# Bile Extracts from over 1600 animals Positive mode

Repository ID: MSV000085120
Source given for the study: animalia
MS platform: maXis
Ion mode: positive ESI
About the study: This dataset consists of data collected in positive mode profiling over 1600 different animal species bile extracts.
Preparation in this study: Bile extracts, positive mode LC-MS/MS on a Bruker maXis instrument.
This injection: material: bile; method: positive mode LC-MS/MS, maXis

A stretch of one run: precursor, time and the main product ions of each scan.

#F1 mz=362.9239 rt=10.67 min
mz,intensity
118.0875,6
156.9714,8
158.9619,100
162.0059,8
162.0482,5
226.9525,25
294.9395,9
300.1213,6
304.1488,6
361.1487,13
361.2106,8

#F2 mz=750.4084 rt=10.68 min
mz,intensity
158.9619,2
216.9193,3
226.9493,4
693.3449,5
709.1871,5
709.3807,100
710.3839,52
711.3777,52
712.3802,17
713.3745,3
750.4076,2

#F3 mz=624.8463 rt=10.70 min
mz,intensity
158.9633,39
216.8846,6
216.9235,49
218.9167,8
226.9490,47
269.2446,4
287.9468,6
294.9308,7
393.9591,8
475.9772,5
477.9821,9
478.9930,5
539.9386,6
539.9845,10
558.0252,6
621.9125,7
622.0305,100
623.0315,14

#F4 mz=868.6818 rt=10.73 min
mz,intensity
122.0555,6
135.0017,8
158.9612,12
200.9551,13
216.9243,9
226.9503,44
256.9488,6
256.9696,8
266.9711,6
268.9091,6
268.9614,9
328.9287,5
352.8838,6
362.9275,8
394.8887,7
430.9304,9
668.5978,5
868.6859,100

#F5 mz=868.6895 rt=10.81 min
mz,intensity
135.0021,12
158.9634,17
162.0411,8
176.0682,5
186.0646,5
200.9508,5
226.9528,33
326.9453,5
362.9200,5
390.9595,8
430.8588,5
430.9111,6
498.8526,7
580.3317,5
868.6813,100

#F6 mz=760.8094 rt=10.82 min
mz,intensity
149.0203,6
158.9608,27
216.8834,5
216.9209,43
218.9142,10
226.9500,100
284.9763,5
294.9379,6
295.9443,4
312.0391,5
352.8848,7
354.8679,5
356.0562,5
359.2277,5
362.9096,6
420.8650,6
420.8941,5
422.8716,7

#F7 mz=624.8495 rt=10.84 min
mz,intensity
120.9832,6
158.9640,42
216.9204,35
218.9277,6
226.9517,67
282.2627,6
301.1417,8
373.9621,6
393.9485,6
413.9749,8
455.9913,6
475.9508,8
477.9845,9
539.9839,19
558.0211,9
621.8936,10
622.0264,100
623.0314,34

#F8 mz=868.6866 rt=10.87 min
mz,intensity
135.0024,6
158.9576,6
176.0450,5
200.9498,6
216.9197,6
226.9546,42
227.9524,5
256.9584,9
270.9792,8
294.9348,4
316.9809,4
362.9061,6
410.8130,4
430.9171,6
597.5342,4
771.3120,4
866.6493,4
868.6904,100

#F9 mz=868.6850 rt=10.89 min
mz,intensity
158.9635,20
200.9627,7
226.9416,37
269.9335,6
270.9680,14
294.9298,5
312.0499,7
316.2058,5
329.1743,5
362.9018,11
393.0197,5
394.9109,11
394.9580,5
430.8450,6
430.9206,6
472.9559,6
540.9057,5
868.6766,100

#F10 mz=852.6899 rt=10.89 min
mz,intensity
149.0176,9
158.9624,13
198.9832,5
200.9456,9
226.9500,25
243.9370,5
244.0462,5
294.9333,6
308.9521,5
312.0428,7
362.9215,8
379.9081,5
423.9452,6
430.9107,13
850.4434,5
850.5231,10
850.6688,100
852.6886,54

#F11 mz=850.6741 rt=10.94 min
mz,intensity
158.9575,7
190.0397,2
216.9137,2
226.9488,11
270.9789,2
284.9987,2
294.9232,2
295.0939,2
298.0299,2
299.1006,2
311.0148,2
376.9225,2
378.9900,1
452.0050,2
579.0395,2
582.9462,2
833.8276,2
850.6753,100

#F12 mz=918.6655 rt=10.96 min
mz,intensity
158.9619,14
175.0367,3
204.0643,5
216.9023,3
226.9042,5
226.9517,24
294.9344,6
311.0056,3
362.9293,6
850.4393,4
850.5084,5
850.6772,100
851.3312,3
851.5284,6
851.6797,47
852.6834,26
853.7001,5
873.6419,5

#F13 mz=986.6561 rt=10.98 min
mz,intensity
135.0012,9
158.9649,18
200.9578,5
216.9231,8
226.9503,72
294.9353,7
312.0388,6
362.9221,12
447.9061,6
850.4537,5
850.5294,7
850.6711,100
851.6750,59
852.5695,6
852.6368,9
852.6966,17
853.6202,7
853.6901,6

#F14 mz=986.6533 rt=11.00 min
mz,intensity
158.9586,21
226.9500,93
264.2905,4
270.9691,4
294.9417,5
311.0079,7
312.0180,5
634.8843,5
645.5414,4
646.5332,4
702.8486,5
850.4676,6
850.6840,100
851.5984,20
851.6776,63
852.6133,12
852.6594,12
853.6793,5

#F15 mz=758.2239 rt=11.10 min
mz,intensity
158.9594,13
167.0560,59
216.9242,28
225.0444,35
226.9502,57
239.0945,56
240.0945,20
281.0491,14
299.0567,100
300.0570,37
344.9570,13
355.0672,28
359.0309,52
360.0277,21
361.0299,17
415.0323,30
429.0842,17
430.0857,14

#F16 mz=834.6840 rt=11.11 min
mz,intensity
158.9398,4
158.9633,11
162.0352,4
216.9297,6
218.9220,5
226.8903,4
226.9496,100
264.9383,4
294.9400,16
354.8945,3
362.9251,23
396.0403,3
430.9182,20
498.8971,7
567.2078,3
763.1511,8
764.1378,3

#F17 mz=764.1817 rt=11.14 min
mz,intensity
167.0549,8
169.0513,3
225.0440,4
226.9504,6
239.0953,8
240.0975,3
241.0917,5
299.0597,9
300.0601,8
301.0626,10
302.0632,3
356.0653,3
359.0274,6
360.0279,5
361.0284,5
417.0357,3
431.0800,3
764.1813,100

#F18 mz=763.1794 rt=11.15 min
mz,intensity
167.0555,13
168.0561,4
225.0420,5
226.9504,5
239.0933,7
240.0942,5
299.0606,19
300.0634,11
301.0599,11
302.0605,4
355.0691,4
356.0724,4
357.0618,3
359.0278,10
360.0283,5
361.0264,9
415.0358,4
763.1791,100

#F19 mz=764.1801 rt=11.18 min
mz,intensity
158.9627,4
167.0553,14
168.0555,4
169.0523,6
216.9244,4
225.0432,5
226.9521,8
239.0959,7
241.0927,4
299.0612,14
300.0567,9
301.0595,11
357.0711,5
359.0270,7
360.0275,4
361.0268,8
417.0329,4
764.1785,100

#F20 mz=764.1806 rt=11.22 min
mz,intensity
158.9558,8
167.0555,25
216.9194,16
218.9156,8
226.9515,47
227.9532,8
239.0971,13
240.0946,9
299.0578,39
300.0515,8
301.0606,18
357.0639,14
359.0205,10
360.0235,13
361.0235,20
362.0225,9
417.0345,11
764.1835,100

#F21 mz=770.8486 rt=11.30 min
mz,intensity
158.9609,16
216.9265,3
226.8633,3
226.9503,100
227.9525,4
294.9373,10
362.8730,3
362.9260,12
430.9132,6
498.8877,2

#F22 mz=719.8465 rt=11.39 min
mz,intensity
107.9624,5
135.0040,7
158.9596,20
172.9828,9
176.0680,19
177.0491,5
216.9279,5
226.9183,7
226.9503,100
228.9547,7
243.9439,24
244.0493,10
288.9730,5
294.9371,13
312.0297,12
312.0532,10
312.9774,5
717.5051,5

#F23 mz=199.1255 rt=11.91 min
mz,intensity
121.0673,7
123.0413,10
138.0195,6
154.0447,10
169.0444,10
169.0768,28
170.0721,8
171.0651,5
181.1134,100
182.1161,22
185.1172,7

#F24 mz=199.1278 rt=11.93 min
mz,intensity
105.0290,6
121.0298,5
123.0440,6
153.0502,8
154.0544,6
166.0895,5
169.0453,20
169.0791,21
173.0458,6
181.1153,100
182.1179,16

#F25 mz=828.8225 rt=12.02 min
mz,intensity
120.9849,6
134.9990,9
158.9643,18
176.0653,6
213.0128,6
216.9212,36
218.9034,6
226.9519,100
268.9567,9
270.9752,10
284.8975,5
284.9940,9
295.9460,6
352.8932,17
362.9253,10
420.8853,6
430.9086,11
651.8771,6

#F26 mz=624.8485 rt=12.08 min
mz,intensity
135.0010,8
158.9391,7
158.9636,14
200.9431,6
216.9205,39
226.9110,7
226.9509,42
291.9304,6
294.9283,5
301.1339,5
393.9689,6
455.9876,9
477.9531,6
539.9672,9
540.0042,15
557.9983,5
622.0261,100
623.0366,16

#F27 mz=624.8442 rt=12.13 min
mz,intensity
158.9624,29
216.9220,47
218.9189,14
219.0534,4
226.9503,59
264.2750,4
294.9304,6
308.9320,5
393.9645,5
413.9757,9
456.0060,4
477.9855,4
540.0107,18
558.0098,5
621.8370,5
621.9268,15
622.0284,100
623.0303,21

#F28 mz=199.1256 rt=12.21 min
mz,intensity
123.0377,3
130.9641,7
148.9759,100
149.9768,9
150.9729,36
153.0451,3
154.0521,3
158.9619,4
158.9794,4
160.9688,3
169.0799,7
170.0790,3
171.9893,4
172.1063,2
181.1164,37
182.1121,11
183.1149,6
185.1164,3

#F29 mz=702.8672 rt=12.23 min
mz,intensity
158.9638,17
226.9506,100
227.9546,4
294.9400,4
362.9239,11
430.9129,5

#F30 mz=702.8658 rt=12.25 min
mz,intensity
158.9637,23
226.9504,100
227.9537,4
294.9373,4
362.9265,12
430.9146,4

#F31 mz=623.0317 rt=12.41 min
mz,intensity
287.9494,8
291.9377,7
331.9494,10
351.9609,9
393.9709,22
413.9303,6
413.9762,19
414.9621,5
415.9688,15
455.9904,18
457.9865,8
475.9881,21
477.9877,35
540.0071,100
541.0060,12
542.0128,5
558.0168,28
623.0325,85

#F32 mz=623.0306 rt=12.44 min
mz,intensity
204.9682,6
289.9438,8
291.9399,5
329.9595,6
331.9542,15
351.9615,10
393.9180,5
393.9725,25
413.9731,13
415.9704,12
455.9871,22
457.9877,9
475.9901,22
477.9907,35
540.0053,100
541.0113,13
558.0165,28
623.0335,82

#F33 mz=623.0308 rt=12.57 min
mz,intensity
289.9400,6
290.9276,6
331.9508,10
351.9561,8
353.9525,7
393.9701,22
395.9680,6
413.9782,14
415.9732,14
455.9887,23
457.9847,8
475.9940,23
477.9902,38
478.9880,5
540.0057,100
541.0089,11
558.0179,33
623.0316,88

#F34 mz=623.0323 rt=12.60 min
mz,intensity
287.9471,6
289.9423,7
331.9514,14
351.9610,9
352.9485,6
353.9510,7
393.9709,26
413.9752,18
415.9675,14
455.9873,20
457.9806,8
475.9936,25
477.9892,43
478.9853,6
540.0067,100
541.0083,13
558.0189,33
623.0324,94

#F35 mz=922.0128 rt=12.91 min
mz,intensity
301.1389,93
302.1458,22
303.1426,4
644.0189,4
789.9908,3
922.0143,100

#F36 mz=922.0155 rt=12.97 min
mz,intensity
301.1383,92
302.1169,3
302.1466,11
303.1548,3
644.0185,4
922.0122,100

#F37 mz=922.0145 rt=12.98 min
mz,intensity
301.0215,2
301.0721,4
301.1399,72
302.0793,2
302.1424,13
643.9990,4
645.0047,1
677.9743,2
789.9912,3
922.0159,100

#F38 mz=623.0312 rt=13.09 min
mz,intensity
269.9346,5
289.9454,8
290.9256,5
329.9535,5
331.9538,13
351.9596,9
353.9580,5
393.9699,24
413.9781,16
415.9744,17
455.9897,19
457.9836,7
475.9920,21
477.9896,40
540.0057,100
541.0065,12
558.0147,34
623.0325,88

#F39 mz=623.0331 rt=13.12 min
mz,intensity
287.9486,5
289.9425,8
329.9580,5
331.9545,12
351.9594,10
373.9615,5
393.9693,25
413.9748,16
415.9712,16
455.9871,21
457.9888,8
475.9947,25
477.9884,40
478.9873,5
540.0060,100
541.0078,13
558.0182,35
623.0323,91

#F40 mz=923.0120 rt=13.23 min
mz,intensity
301.1400,100
302.1434,21
303.1385,5
319.1412,4
565.9583,3
643.9955,6
645.0162,4
677.9704,5
789.9944,7
923.0211,59

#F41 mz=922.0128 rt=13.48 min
mz,intensity
264.0925,1
301.0332,1
301.1395,27
302.1419,4
512.4197,1
520.8317,1
594.9824,1
621.9976,1
622.0436,1
643.9531,1
644.0156,1
645.0726,1
677.9803,3
678.9663,1
731.9345,1
789.9553,2
789.9966,2
922.0129,100

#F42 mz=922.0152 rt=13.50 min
mz,intensity
297.2437,1
301.0399,1
301.1395,21
302.1174,2
302.1471,4
319.1325,1
342.1735,1
565.9661,1
657.9813,1
677.9425,2
678.0021,1
731.9424,1
784.9792,1
789.9943,3
790.9534,1
790.9924,1
922.0166,100

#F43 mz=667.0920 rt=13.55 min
mz,intensity
149.0472,3
167.0592,5
286.0168,3
359.0292,8
415.9758,2
475.9758,2
476.0287,2
476.9510,2
477.9881,6
540.0025,8
558.0267,6
621.9412,20
622.0330,100
623.0457,15
624.0256,5

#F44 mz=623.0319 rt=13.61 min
mz,intensity
287.9465,4
289.9434,7
329.9581,4
331.9520,12
333.9461,5
351.9586,11
353.9552,6
393.9720,23
413.9772,16
415.9723,16
455.9866,18
457.9843,7
475.9919,23
477.9882,40
540.0068,100
541.0089,14
558.0150,29
623.0311,89

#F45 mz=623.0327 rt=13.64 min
mz,intensity
287.9472,5
289.9418,8
291.9399,5
331.9518,12
351.9583,10
373.9627,5
393.9705,25
395.9641,5
413.9758,16
415.9731,14
455.9873,21
457.9863,6
475.9957,26
477.9892,41
540.0052,100
541.0078,11
558.0168,36
623.0306,92

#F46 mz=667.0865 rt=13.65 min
mz,intensity
149.0434,4
225.0428,3
239.0930,5
285.0125,6
299.0560,3
327.0753,2
359.0301,6
360.0273,4
430.0956,2
477.9915,5
540.0065,11
558.0302,3
621.6103,3
621.9158,6
622.0320,100
623.0129,14
623.0439,15
624.0291,2

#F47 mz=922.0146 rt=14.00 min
mz,intensity
245.9451,1
301.1402,19
302.1244,1
553.9869,1
565.9580,1
566.9425,1
644.0002,2
677.9681,2
729.8870,1
789.7487,1
789.9893,4
790.9897,1
922.0151,100

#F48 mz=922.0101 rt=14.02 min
mz,intensity
236.0909,1
301.0672,1
301.1387,16
302.1078,1
302.1361,2
320.9201,1
341.9343,1
416.8934,1
453.9446,1
565.9540,1
644.0056,1
677.9263,1
677.9744,1
789.8665,1
789.9406,2
790.0043,3
790.9869,1
922.0105,100
